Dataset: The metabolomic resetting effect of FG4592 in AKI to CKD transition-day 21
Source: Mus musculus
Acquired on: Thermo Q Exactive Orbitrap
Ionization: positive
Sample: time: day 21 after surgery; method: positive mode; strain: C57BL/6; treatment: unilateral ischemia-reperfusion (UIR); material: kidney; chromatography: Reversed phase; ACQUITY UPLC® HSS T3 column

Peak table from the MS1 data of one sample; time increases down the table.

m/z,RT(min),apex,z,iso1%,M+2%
196.1,6.41,3.7e5,-,-,-
167.0,6.41,3.5e5,-,-,-
133.1,6.41,2.9e5,-,-,-
460.1,6.43,1.0e6,1,23,-
304.2,6.43,9.8e5,-,-,-
264.2,6.43,5.7e5,-,-,-
601.3,6.43,3.2e5,1,31,-
150.1,6.43,2.7e5,-,-,-
734.3,6.46,2.5e6,1,31,-
396.1,6.46,2.0e6,1,14,7
156.1,6.46,2.9e5,-,-,-
169.1,6.46,2.4e5,-,-,-
153.1,6.46,2.1e5,-,-,-
506.1,6.49,2.3e6,1,20,-
221.2,6.49,2.1e6,-,-,-
224.1,6.49,8.9e5,-,-,-
194.1,6.49,8.2e5,-,-,-
428.1,6.49,7.8e5,-,-,-
107.1,6.49,5.1e5,-,-,-
441.2,6.49,4.3e5,-,-,-
391.2,6.49,2.5e5,-,-,-
299.1,6.51,3.3e6,-,-,-
137.0,6.51,3.1e6,-,-,-
136.1,6.51,2.5e6,-,-,-
300.1,6.51,1.1e6,-,-,-
284.2,6.51,8.9e5,-,-,-
239.1,6.51,7.8e5,-,-,-
199.2,6.51,7.3e5,-,-,-
111.1,6.51,6.0e5,-,-,-
349.1,6.51,5.8e5,-,-,-
245.1,6.51,4.5e5,-,-,-
142.1,6.51,3.9e5,-,-,-
140.1,6.51,3.2e5,-,-,-
304.2,6.54,3.5e6,1,8,-
280.2,6.54,3.3e6,1,10,-
324.2,6.54,2.2e6,1,20,7
171.1,6.54,1.9e6,1,10,12
200.0,6.54,1.4e6,-,-,-
170.0,6.54,1.2e6,-,-,-
384.8,6.54,1.1e6,-,-,-
128.1,6.54,9.4e5,-,-,-
188.0,6.54,4.4e5,-,-,-
195.1,6.54,3.6e5,-,-,-
225.1,6.54,2.9e5,-,-,-
98.1,6.54,2.7e5,-,-,-
182.1,6.54,2.7e5,-,-,-
349.7,6.54,2.4e5,-,-,-
312.1,6.54,2.3e5,-,-,-
229.2,6.56,4.3e6,1,13,-
276.2,6.56,2.0e6,1,13,-
144.1,6.56,5.2e5,-,-,-
261.1,6.56,3.4e5,-,-,-
142.1,6.56,3.1e5,-,-,-
169.1,6.56,2.3e5,-,-,-
308.2,6.56,2.1e5,-,-,-
171.1,6.59,2.0e6,1,10,12
304.1,6.59,1.7e6,1,16,-
90.5,6.59,4.1e5,-,-,-
208.0,6.59,3.3e5,-,-,-
146.1,6.62,2.3e6,-,-,-
247.1,6.62,1.5e6,-,-,-
145.0,6.62,9.9e5,-,-,-
407.2,6.62,9.7e5,-,-,-
140.1,6.62,2.7e5,-,-,-
102.1,6.67,1.8e6,-,-,-
174.1,6.67,2.4e5,-,-,-
170.1,6.69,3.7e6,-,-,-
83.1,6.69,3.0e6,-,-,-
130.1,6.69,2.7e6,-,-,-
254.2,6.69,1.9e6,-,-,-
381.1,6.69,1.8e6,1,16,-
209.1,6.69,1.6e6,-,-,-
116.1,6.69,1.4e6,-,-,-
143.1,6.69,1.4e6,-,-,-
145.1,6.69,8.9e5,-,-,-
221.1,6.69,7.5e5,-,-,-
223.1,6.69,5.2e5,-,-,-
114.1,6.69,5.1e5,-,-,-
221.1,6.69,4.3e5,-,-,-
167.0,6.69,3.9e5,-,-,-
237.1,6.69,3.4e5,-,-,-
133.1,6.69,3.3e5,-,-,-
281.2,6.69,3.2e5,-,-,-
217.2,6.69,2.7e5,-,-,-
185.1,6.69,2.2e5,-,-,-
317.1,6.69,2.1e5,-,-,-
257.2,6.71,3.8e6,-,-,-
160.1,6.71,2.6e6,1,3,-
385.3,6.71,2.0e6,-,-,-
337.1,6.71,1.3e6,-,-,-
224.1,6.71,1.3e6,-,-,-
231.1,6.71,1.2e6,-,-,-
199.2,6.71,7.6e5,-,-,-
126.1,6.71,7.4e5,-,-,-
107.1,6.71,7.3e5,-,-,-
117.1,6.71,7.2e5,-,-,-
227.1,6.71,7.2e5,-,-,-
111.1,6.71,7.0e5,-,-,-
142.1,6.71,7.0e5,-,-,-
129.1,6.71,5.6e5,-,-,-
